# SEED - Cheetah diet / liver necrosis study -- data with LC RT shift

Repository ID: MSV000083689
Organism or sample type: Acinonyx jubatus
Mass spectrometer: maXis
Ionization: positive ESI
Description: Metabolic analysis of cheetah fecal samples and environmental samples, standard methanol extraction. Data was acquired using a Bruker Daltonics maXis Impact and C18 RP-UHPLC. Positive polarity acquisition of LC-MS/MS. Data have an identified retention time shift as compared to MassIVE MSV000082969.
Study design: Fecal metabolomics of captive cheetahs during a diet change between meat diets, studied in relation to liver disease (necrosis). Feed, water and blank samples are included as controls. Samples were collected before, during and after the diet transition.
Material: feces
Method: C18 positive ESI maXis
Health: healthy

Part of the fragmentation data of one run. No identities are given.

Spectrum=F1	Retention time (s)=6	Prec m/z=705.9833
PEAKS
1. 602.027; 20
2. 603.025; 5
3. 644.012; 100
4. 645.013; 20
5. 685.963; 7
6. 705.984; 42

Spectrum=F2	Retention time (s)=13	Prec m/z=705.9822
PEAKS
1. 72.082; 21
2. 84.959; 5
3. 89.108; 50
4. 214.914; 8
5. 250.940; 6
6. 540.007; 7
7. 562.014; 6
8. 582.017; 11
9. 602.024; 78
10. 603.029; 14
11. 644.013; 12
12. 669.998; 6
13. 685.972; 15
14. 686.971; 5
15. 688.023; 5
16. 690.003; 18
17. 691.011; 6
18. 705.982; 100

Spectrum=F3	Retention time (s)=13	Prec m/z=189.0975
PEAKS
1. 68.984; 9
2. 70.982; 2
3. 83.038; 2
4. 84.082; 3
5. 84.960; 100
6. 86.993; 24
7. 87.994; 3
8. 88.954; 4
9. 88.991; 5
10. 96.989; 3
11. 99.030; 3
12. 102.970; 7
13. 105.004; 14
14. 117.038; 4
15. 123.013; 4
16. 127.024; 3
17. 129.023; 2
18. 135.051; 2

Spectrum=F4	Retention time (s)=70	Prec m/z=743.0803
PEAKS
1. 122.055; 8
2. 210.050; 22
3. 644.009; 100
4. 644.962; 4
5. 645.011; 17
6. 646.009; 7

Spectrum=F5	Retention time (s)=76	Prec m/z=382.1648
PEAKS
1. 84.962; 14
2. 138.025; 7
3. 156.036; 3
4. 174.044; 5
5. 184.028; 85
6. 185.029; 4
7. 186.026; 4
8. 202.039; 100
9. 203.041; 11
10. 204.935; 3
11. 220.049; 26
12. 221.057; 4
13. 283.096; 13
14. 313.205; 4

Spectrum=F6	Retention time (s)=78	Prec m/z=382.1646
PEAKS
1. 84.960; 8
2. 138.023; 5
3. 156.032; 10
4. 174.045; 10
5. 184.028; 98
6. 185.030; 6
7. 192.057; 3
8. 202.039; 100
9. 203.042; 5
10. 220.049; 27
11. 237.095; 2
12. 283.096; 17
13. 301.103; 4

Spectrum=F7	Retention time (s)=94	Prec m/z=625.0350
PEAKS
1. 393.971; 2
2. 455.987; 2
3. 475.993; 2
4. 477.990; 5
5. 540.006; 12
6. 558.017; 4
7. 622.029; 100
8. 623.032; 18

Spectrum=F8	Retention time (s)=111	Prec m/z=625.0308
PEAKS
1. 393.970; 3
2. 475.994; 2
3. 477.989; 4
4. 540.006; 11
5. 558.016; 4
6. 622.029; 100
7. 623.032; 17

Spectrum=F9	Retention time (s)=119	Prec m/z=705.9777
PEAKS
1. 84.961; 10
2. 186.950; 6
3. 602.020; 22
4. 603.023; 5
5. 644.010; 100
6. 645.012; 15
7. 685.967; 12
8. 705.986; 52

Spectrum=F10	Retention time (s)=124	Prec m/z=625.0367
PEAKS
1. 393.970; 3
2. 413.976; 2
3. 455.988; 2
4. 475.993; 3
5. 477.989; 5
6. 540.007; 13
7. 558.016; 4
8. 622.029; 100
9. 623.031; 19

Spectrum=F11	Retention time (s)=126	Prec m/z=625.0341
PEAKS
1. 393.971; 2
2. 455.988; 2
3. 475.994; 3
4. 477.989; 5
5. 540.006; 12
6. 558.017; 4
7. 622.029; 100
8. 623.032; 18

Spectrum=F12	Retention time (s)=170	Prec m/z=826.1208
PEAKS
1. 146.062; 3
2. 188.070; 36
3. 189.073; 4
4. 205.097; 18
5. 622.030; 100
6. 623.031; 13

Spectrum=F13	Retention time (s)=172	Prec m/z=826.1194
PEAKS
1. 146.060; 4
2. 188.070; 33
3. 189.073; 4
4. 205.097; 14
5. 622.028; 100
6. 623.027; 14
7. 624.021; 2

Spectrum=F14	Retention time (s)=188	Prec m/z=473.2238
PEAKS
1. 86.098; 2
2. 116.070; 12
3. 129.102; 4
4. 161.072; 2
5. 166.051; 4
6. 187.107; 4
7. 195.076; 57
8. 196.079; 6
9. 213.086; 3
10. 223.072; 100
11. 224.074; 12
12. 294.144; 10
13. 322.141; 7

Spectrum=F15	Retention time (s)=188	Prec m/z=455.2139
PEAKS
1. 116.071; 13
2. 122.060; 4
3. 129.102; 3
4. 166.051; 3
5. 167.082; 3
6. 173.092; 2
7. 179.081; 2
8. 195.076; 69
9. 196.080; 10
10. 213.088; 3
11. 223.071; 100
12. 224.074; 15
13. 232.142; 2
14. 245.113; 3
15. 294.144; 11
16. 322.139; 7
17. 342.166; 4

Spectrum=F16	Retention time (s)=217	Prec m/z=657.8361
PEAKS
1. 72.082; 10
2. 169.097; 22
3. 175.119; 11
4. 186.125; 33
5. 197.092; 18
6. 214.118; 100
7. 215.118; 16
8. 232.141; 12
9. 244.093; 10
10. 245.077; 15
11. 268.165; 11
12. 313.186; 11
13. 315.129; 13
14. 344.146; 18
15. 416.263; 14
16. 428.217; 10
17. 458.186; 11
18. 602.326; 12

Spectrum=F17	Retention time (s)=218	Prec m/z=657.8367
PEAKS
1. 127.086; 12
2. 169.098; 24
3. 175.120; 13
4. 186.122; 33
5. 197.092; 23
6. 214.119; 100
7. 215.112; 18
8. 229.120; 10
9. 230.117; 13
10. 232.142; 12
11. 245.077; 14
12. 313.188; 14
13. 315.131; 12
14. 344.143; 13
15. 416.261; 14
16. 458.186; 13
17. 557.252; 13
18. 602.326; 16

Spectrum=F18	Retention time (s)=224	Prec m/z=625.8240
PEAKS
1. 173.128; 3
2. 201.123; 2
3. 393.971; 4
4. 394.974; 2
5. 413.978; 4
6. 415.975; 3
7. 475.994; 2
8. 476.998; 2
9. 477.989; 4
10. 478.992; 4
11. 540.005; 12
12. 541.009; 11
13. 558.015; 4
14. 559.017; 3
15. 622.029; 49
16. 623.032; 100
17. 624.033; 19

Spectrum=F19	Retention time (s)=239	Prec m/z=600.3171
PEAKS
1. 86.100; 5
2. 120.081; 5
3. 129.102; 6
4. 136.075; 3
5. 167.070; 19
6. 168.073; 3
7. 177.062; 3
8. 181.049; 100
9. 182.055; 11
10. 201.119; 3
11. 209.080; 14
12. 215.139; 5
13. 229.152; 4
14. 230.079; 8
15. 230.112; 4
16. 263.143; 3
17. 412.176; 3
18. 430.235; 3

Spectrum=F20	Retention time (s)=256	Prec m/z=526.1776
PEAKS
1. 120.081; 6
2. 196.943; 4
3. 232.966; 3
4. 276.111; 3
5. 369.174; 7
6. 370.177; 3
7. 387.184; 14
8. 388.190; 4
9. 405.197; 13
10. 443.133; 4
11. 467.139; 3
12. 485.152; 52
13. 486.153; 21
14. 487.146; 5
15. 503.163; 100
16. 504.166; 26
17. 505.168; 11
18. 521.175; 6

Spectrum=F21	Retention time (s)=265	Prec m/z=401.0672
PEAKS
1. 199.077; 3
2. 227.070; 3
3. 255.065; 100
4. 256.067; 11
5. 257.066; 2
6. 274.038; 30
7. 283.043; 17
8. 284.047; 2
9. 293.012; 22
10. 294.014; 3
11. 301.041; 3
12. 311.021; 21
13. 312.026; 3
14. 329.035; 35
15. 330.038; 7
16. 339.013; 4
17. 347.042; 4
18. 357.028; 3

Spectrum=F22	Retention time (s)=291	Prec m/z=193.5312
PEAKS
1. 107.049; 54
2. 135.044; 100
3. 136.017; 25
4. 141.068; 21
5. 145.020; 20
6. 146.000; 28
7. 150.019; 37
8. 151.054; 16
9. 152.064; 17
10. 155.008; 18
11. 155.050; 16
12. 159.020; 29
13. 168.057; 33
14. 169.062; 17
15. 173.018; 50
16. 179.050; 49
17. 182.025; 51
18. 191.028; 16

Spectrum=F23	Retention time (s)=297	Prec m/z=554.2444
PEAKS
1. 395.326; 1
2. 413.264; 1
3. 492.228; 1
4. 500.218; 2
5. 502.256; 2
6. 518.226; 2
7. 519.232; 1
8. 536.237; 12
9. 537.236; 5
10. 538.256; 2
11. 554.246; 100

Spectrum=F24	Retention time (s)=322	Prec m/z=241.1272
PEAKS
1. 91.053; 5
2. 109.065; 11
3. 119.088; 5
4. 137.116; 27
5. 148.075; 6
6. 149.080; 24
7. 178.121; 31
8. 179.126; 100
9. 180.129; 11

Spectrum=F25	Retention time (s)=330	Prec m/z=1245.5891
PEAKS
1. 109.029; 29
2. 127.040; 7
3. 139.040; 5
4. 141.022; 8
5. 159.027; 6
6. 169.049; 100
7. 170.050; 9
8. 177.168; 5
9. 211.061; 14
10. 271.079; 19
11. 331.101; 42
12. 332.084; 5
13. 332.106; 9
14. 421.347; 16
15. 439.361; 14
16. 441.362; 6
17. 457.360; 6
18. 615.395; 6

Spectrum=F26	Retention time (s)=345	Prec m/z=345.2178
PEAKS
1. 85.028; 10
2. 146.062; 39
3. 147.056; 37
4. 161.070; 10
5. 162.054; 11
6. 170.058; 12
7. 172.041; 12
8. 180.103; 12
9. 184.076; 11
10. 187.089; 9
11. 206.067; 27
12. 216.065; 12
13. 219.078; 21
14. 284.202; 57
15. 285.198; 100
16. 286.205; 22
17. 328.192; 7
18. 345.217; 41

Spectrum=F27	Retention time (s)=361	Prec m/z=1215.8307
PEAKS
1. 435.256; 2
2. 437.266; 2
3. 805.519; 2
4. 819.512; 2
5. 820.516; 3
6. 821.524; 48
7. 822.531; 25
8. 823.539; 100
9. 824.543; 45
10. 825.546; 9
11. 826.537; 4
12. 827.527; 3

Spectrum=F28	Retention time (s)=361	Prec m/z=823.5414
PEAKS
1. 413.238; 10
2. 429.232; 15
3. 431.248; 18
4. 435.250; 15
5. 447.237; 12
6. 449.258; 12
7. 465.260; 16
8. 466.261; 9
9. 467.271; 16
10. 625.382; 10
11. 626.886; 5
12. 787.504; 6
13. 805.530; 16
14. 806.535; 13
15. 807.542; 5
16. 820.513; 5
17. 821.524; 67
18. 823.537; 100

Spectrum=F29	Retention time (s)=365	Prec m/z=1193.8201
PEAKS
1. 413.267; 100
2. 414.270; 27
3. 415.274; 4
4. 431.275; 3
5. 803.542; 11
6. 804.549; 6

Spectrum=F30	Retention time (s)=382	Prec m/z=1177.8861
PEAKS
1. 339.269; 8
2. 340.272; 2
3. 357.280; 100
4. 358.283; 34
5. 359.286; 4
6. 375.290; 23
7. 376.293; 6
8. 393.300; 2
9. 767.582; 4
10. 785.593; 18
11. 786.596; 10
12. 787.600; 3

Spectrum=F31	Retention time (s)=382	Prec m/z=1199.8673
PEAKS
1. 413.266; 4
2. 415.283; 100
3. 416.286; 27
4. 417.289; 4
5. 433.293; 14
6. 434.296; 3
7. 807.574; 17
8. 808.578; 9
9. 809.581; 2

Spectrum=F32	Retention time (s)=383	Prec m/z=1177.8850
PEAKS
1. 339.269; 7
2. 357.279; 100
3. 358.283; 28
4. 359.286; 4
5. 375.290; 18
6. 376.293; 5
7. 767.582; 3
8. 785.592; 13
9. 786.596; 7

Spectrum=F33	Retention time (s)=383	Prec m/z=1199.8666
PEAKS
1. 413.266; 10
2. 414.270; 3
3. 415.282; 100
4. 416.286; 26
5. 417.289; 4
6. 433.293; 13
7. 434.297; 3
8. 807.574; 18
9. 808.578; 10
10. 809.583; 3

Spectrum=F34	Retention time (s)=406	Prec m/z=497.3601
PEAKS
1. 95.086; 7
2. 109.104; 5
3. 121.102; 5
4. 135.115; 8
5. 139.111; 6
6. 147.117; 11
7. 149.133; 5
8. 159.115; 7
9. 175.149; 6
10. 184.077; 7
11. 187.151; 4
12. 189.165; 4
13. 201.161; 4
14. 219.171; 4
15. 421.344; 14
16. 439.361; 6
17. 457.364; 7
18. 497.358; 100

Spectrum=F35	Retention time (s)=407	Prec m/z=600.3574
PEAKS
1. 147.119; 2
2. 498.364; 4
3. 541.330; 2
4. 559.328; 28
5. 560.335; 12
6. 561.334; 3
7. 577.341; 100
8. 578.346; 40
9. 579.349; 7
10. 595.352; 31
11. 596.355; 14

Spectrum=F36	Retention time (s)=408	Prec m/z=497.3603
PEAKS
1. 145.000; 5
2. 149.132; 8
3. 175.149; 6
4. 184.076; 11
5. 191.178; 6
6. 427.218; 8
7. 439.357; 6
8. 445.225; 10
9. 497.362; 100

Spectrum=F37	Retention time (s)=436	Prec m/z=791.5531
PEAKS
1. 359.303; 5
2. 397.239; 9
3. 398.238; 2
4. 415.253; 46
5. 416.256; 13
6. 417.254; 3
7. 433.263; 65
8. 434.269; 14
9. 451.274; 100
10. 452.275; 22
11. 453.282; 4
12. 621.398; 3
13. 791.553; 44

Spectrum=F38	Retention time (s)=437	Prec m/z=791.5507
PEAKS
1. 397.244; 11
2. 398.242; 4
3. 415.254; 59
4. 416.255; 22
5. 433.264; 71
6. 434.266; 20
7. 435.278; 4
8. 451.273; 100
9. 452.281; 27
10. 453.281; 6
11. 791.548; 58

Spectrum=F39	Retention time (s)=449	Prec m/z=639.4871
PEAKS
1. 321.209; 20
2. 322.211; 4
3. 339.221; 100
4. 340.226; 17
5. 341.225; 5
6. 357.232; 94
7. 358.235; 21
8. 359.232; 2
9. 375.242; 49
10. 376.247; 8
11. 377.252; 3
12. 639.490; 27

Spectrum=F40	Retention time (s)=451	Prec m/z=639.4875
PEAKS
1. 321.211; 23
2. 339.222; 78
3. 340.223; 13
4. 357.232; 100
5. 358.237; 30
6. 359.231; 5
7. 375.243; 42
8. 376.250; 11
9. 639.484; 22

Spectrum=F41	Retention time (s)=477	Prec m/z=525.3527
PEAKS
1. 80.948; 3
2. 389.253; 4
3. 525.351; 100

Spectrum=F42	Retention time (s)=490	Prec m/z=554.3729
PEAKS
1. 531.298; 2
2. 554.372; 100

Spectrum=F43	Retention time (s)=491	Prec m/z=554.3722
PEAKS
1. 389.250; 2
2. 551.637; 3
3. 554.371; 100

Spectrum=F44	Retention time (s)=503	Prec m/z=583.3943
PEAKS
1. 389.250; 3
2. 558.018; 4
3. 581.366; 3
4. 583.395; 100

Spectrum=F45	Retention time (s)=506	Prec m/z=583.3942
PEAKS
1. 583.393; 100

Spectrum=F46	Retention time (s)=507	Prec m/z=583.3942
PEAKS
1. 117.043; 3
2. 558.020; 4
3. 583.395; 100

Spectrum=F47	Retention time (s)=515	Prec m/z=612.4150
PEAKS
1. 184.889; 4
2. 612.415; 100

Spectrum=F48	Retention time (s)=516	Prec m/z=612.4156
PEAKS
1. 117.093; 2
2. 612.416; 100

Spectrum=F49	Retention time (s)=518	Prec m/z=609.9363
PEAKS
1. 389.253; 79
2. 505.336; 100

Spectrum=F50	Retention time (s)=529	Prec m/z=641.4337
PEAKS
1. 121.014; 4
2. 137.007; 6
3. 153.002; 2
4. 171.015; 3
5. 391.306; 4
6. 641.435; 100

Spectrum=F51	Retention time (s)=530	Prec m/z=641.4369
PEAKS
1. 121.014; 6
2. 137.007; 3
3. 138.013; 3
4. 153.003; 5
5. 155.019; 2
6. 171.015; 5
7. 391.309; 3
8. 641.436; 100

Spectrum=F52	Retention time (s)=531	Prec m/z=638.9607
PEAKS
1. 391.310; 100

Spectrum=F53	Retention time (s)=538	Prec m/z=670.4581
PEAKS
1. 153.006; 9
2. 171.013; 4
3. 184.888; 7
4. 334.794; 9
5. 370.810; 5
6. 419.339; 6
7. 644.589; 4
8. 670.455; 100

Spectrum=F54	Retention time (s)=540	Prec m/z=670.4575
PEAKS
1. 137.010; 6
2. 153.003; 4
3. 171.016; 4
4. 244.170; 2
5. 284.816; 2
6. 370.808; 3
7. 595.032; 3
8. 643.589; 2
9. 644.595; 2
10. 670.457; 100

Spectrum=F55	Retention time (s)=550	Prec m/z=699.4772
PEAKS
1. 190.903; 5
2. 699.478; 100

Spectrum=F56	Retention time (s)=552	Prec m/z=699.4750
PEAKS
1. 117.092; 3
2. 643.571; 4
3. 699.476; 100

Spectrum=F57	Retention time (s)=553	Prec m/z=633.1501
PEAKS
1. 223.064; 6
2. 224.067; 3
3. 225.052; 4
4. 267.999; 2
5. 283.044; 2
6. 285.008; 3
7. 286.008; 3
8. 287.005; 3
9. 299.061; 4
10. 300.061; 2
11. 301.064; 2
12. 355.070; 5
13. 356.066; 6
14. 357.069; 7
15. 358.071; 2
16. 361.023; 2
17. 373.097; 2
18. 633.152; 100

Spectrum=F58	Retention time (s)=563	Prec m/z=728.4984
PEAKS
1. 190.904; 4
2. 728.500; 100

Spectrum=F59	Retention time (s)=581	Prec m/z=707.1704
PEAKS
1. 149.042; 2
2. 223.064; 4
3. 225.054; 2
4. 281.052; 3
5. 282.054; 2
6. 285.015; 2
7. 286.013; 2
8. 287.008; 2
9. 299.065; 2
10. 301.064; 3
11. 343.016; 2
12. 355.073; 7
13. 356.072; 3
14. 357.073; 6
15. 358.069; 1
16. 360.033; 2
17. 361.021; 1
18. 707.170; 100

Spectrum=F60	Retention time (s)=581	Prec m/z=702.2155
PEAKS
1. 223.064; 33
2. 266.998; 11
3. 281.049; 25
4. 285.010; 21
5. 299.062; 39
6. 300.060; 17
7. 341.019; 20
8. 342.016; 12
9. 355.070; 100
10. 356.071; 47
11. 357.066; 30
12. 359.028; 58
13. 360.028; 16
14. 371.100; 23
15. 372.101; 10
16. 429.090; 16
17. 430.092; 16
18. 445.118; 10

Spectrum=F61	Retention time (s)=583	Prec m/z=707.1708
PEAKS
1. 223.063; 5
2. 225.061; 2
3. 267.003; 3
4. 281.051; 5
5. 282.056; 2
6. 287.002; 3
7. 299.063; 2
8. 301.061; 2
9. 355.071; 4
10. 356.072; 8
11. 357.061; 4
12. 358.069; 2
13. 359.034; 4
14. 361.042; 2
15. 371.100; 4
16. 429.089; 2
17. 431.082; 4
18. 707.172; 100

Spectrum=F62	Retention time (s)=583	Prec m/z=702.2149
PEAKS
1. 73.048; 16
2. 149.046; 14
3. 223.065; 39
4. 281.051; 15
5. 285.010; 35
6. 286.015; 19
7. 297.078; 19
8. 299.062; 38
9. 300.064; 14
10. 341.017; 16
11. 355.072; 100
12. 356.072; 38
13. 357.065; 14
14. 359.029; 34
15. 360.031; 19
16. 371.103; 13
17. 429.089; 19
18. 430.092; 15

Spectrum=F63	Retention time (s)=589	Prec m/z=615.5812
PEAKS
1. 540.008; 6
2. 615.581; 100

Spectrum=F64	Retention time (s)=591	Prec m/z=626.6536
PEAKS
1. 190.903; 7
2. 289.944; 3
3. 291.936; 4
4. 394.972; 3
5. 414.976; 4
6. 456.984; 4
7. 457.993; 3
8. 477.004; 4
9. 478.001; 7
10. 478.985; 7
11. 540.014; 6
12. 541.011; 11
13. 542.017; 7
14. 559.022; 6
15. 622.941; 5
16. 623.031; 100
17. 624.035; 76
18. 625.030; 7

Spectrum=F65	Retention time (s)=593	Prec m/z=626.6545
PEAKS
1. 245.938; 3
2. 289.944; 4
3. 351.965; 4
4. 393.971; 5
5. 394.974; 4
6. 395.977; 3
7. 415.969; 3
8. 455.983; 3
9. 456.986; 3
10. 478.995; 4
11. 479.989; 3
12. 541.010; 14
13. 542.010; 10
14. 559.024; 5
15. 622.031; 4
16. 623.034; 100
17. 624.034; 79
18. 625.024; 9

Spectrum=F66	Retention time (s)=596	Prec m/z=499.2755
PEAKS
1. 153.004; 5
2. 162.909; 5
3. 163.907; 4
4. 171.018; 4
5. 190.904; 5
6. 284.814; 11
7. 497.277; 7
8. 499.274; 100

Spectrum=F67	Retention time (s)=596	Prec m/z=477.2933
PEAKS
1. 91.057; 7
2. 121.015; 4
3. 137.007; 5
4. 138.904; 3
5. 147.117; 15
6. 171.014; 6
7. 178.018; 3
8. 184.891; 5
9. 253.043; 100
10. 254.044; 19
11. 271.052; 9
12. 307.115; 4
13. 309.106; 61
14. 310.110; 22
15. 365.168; 39
16. 366.171; 11
17. 461.254; 8

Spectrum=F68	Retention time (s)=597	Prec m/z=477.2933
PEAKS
1. 91.056; 6
2. 105.069; 7
3. 121.013; 7
4. 147.118; 6
5. 148.120; 3
6. 153.003; 4
7. 153.073; 4
8. 177.010; 3
9. 251.048; 7
10. 253.043; 100
11. 254.048; 13
12. 307.109; 5
13. 309.106; 49
14. 310.107; 8
15. 327.118; 7
16. 365.167; 19
17. 366.173; 8
18. 461.263; 7

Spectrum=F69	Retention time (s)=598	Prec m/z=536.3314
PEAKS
1. 253.044; 26
2. 256.266; 4
3. 281.296; 11
4. 282.280; 100
5. 283.283; 23
6. 299.306; 23
7. 300.312; 6
8. 309.105; 42
9. 310.107; 8
10. 327.118; 5
11. 336.800; 4
12. 365.168; 60
13. 366.173; 9
14. 383.186; 6
15. 408.787; 3
16. 421.229; 11
17. 499.276; 17
18. 500.277; 4

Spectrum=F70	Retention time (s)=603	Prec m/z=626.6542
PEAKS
1. 190.903; 5
2. 245.938; 3
3. 267.942; 3
4. 393.970; 4
5. 394.970; 5
6. 413.979; 4
7. 414.981; 3
8. 415.977; 4
9. 475.996; 3
10. 477.995; 5
11. 478.992; 6
12. 541.009; 17
13. 542.010; 6
14. 559.018; 5
15. 622.026; 6
16. 623.032; 100
17. 624.034; 72
18. 625.030; 9

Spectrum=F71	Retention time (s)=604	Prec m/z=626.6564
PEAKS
1. 190.903; 3
2. 351.955; 2
3. 393.973; 3
4. 394.976; 4
5. 414.975; 3
6. 415.970; 4
7. 456.991; 3
8. 476.992; 3
9. 477.996; 4
10. 478.992; 4
11. 539.998; 5
12. 541.010; 22
13. 542.011; 8
14. 559.026; 4
15. 622.033; 3
16. 623.035; 100
17. 624.035; 73
18. 625.038; 9

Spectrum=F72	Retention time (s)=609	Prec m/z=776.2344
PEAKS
1. 167.057; 10
2. 223.064; 29
3. 225.043; 9
4. 267.000; 14
5. 281.052; 20
6. 285.010; 24
7. 297.081; 11
8. 299.063; 40
9. 300.063; 9
10. 341.019; 18
11. 355.072; 100
12. 356.069; 39
13. 357.071; 28
14. 359.028; 29
15. 371.102; 31
16. 373.092; 9
17. 429.089; 25
18. 445.120; 14

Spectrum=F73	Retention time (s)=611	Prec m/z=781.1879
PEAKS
1. 223.065; 14
2. 225.050; 9
3. 281.053; 11
4. 283.054; 7
5. 284.809; 8
6. 285.013; 10
7. 287.013; 5
8. 288.006; 5
9. 299.069; 9
10. 300.064; 6
11. 343.016; 7
12. 355.071; 18
13. 356.073; 11
14. 357.064; 22
15. 360.028; 8
16. 371.102; 5
17. 781.190; 100

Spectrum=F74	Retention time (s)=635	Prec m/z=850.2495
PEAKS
1. 149.045; 9
2. 223.063; 17
3. 281.050; 19
4. 285.010; 18
5. 299.063; 34
6. 300.066; 11
7. 341.019; 17
8. 355.070; 100
9. 356.072; 34
10. 357.070; 19
11. 359.030; 33
12. 360.030; 10
13. 371.101; 35
14. 372.104; 17
15. 373.098; 9
16. 429.087; 24
17. 430.090; 10
18. 445.120; 13
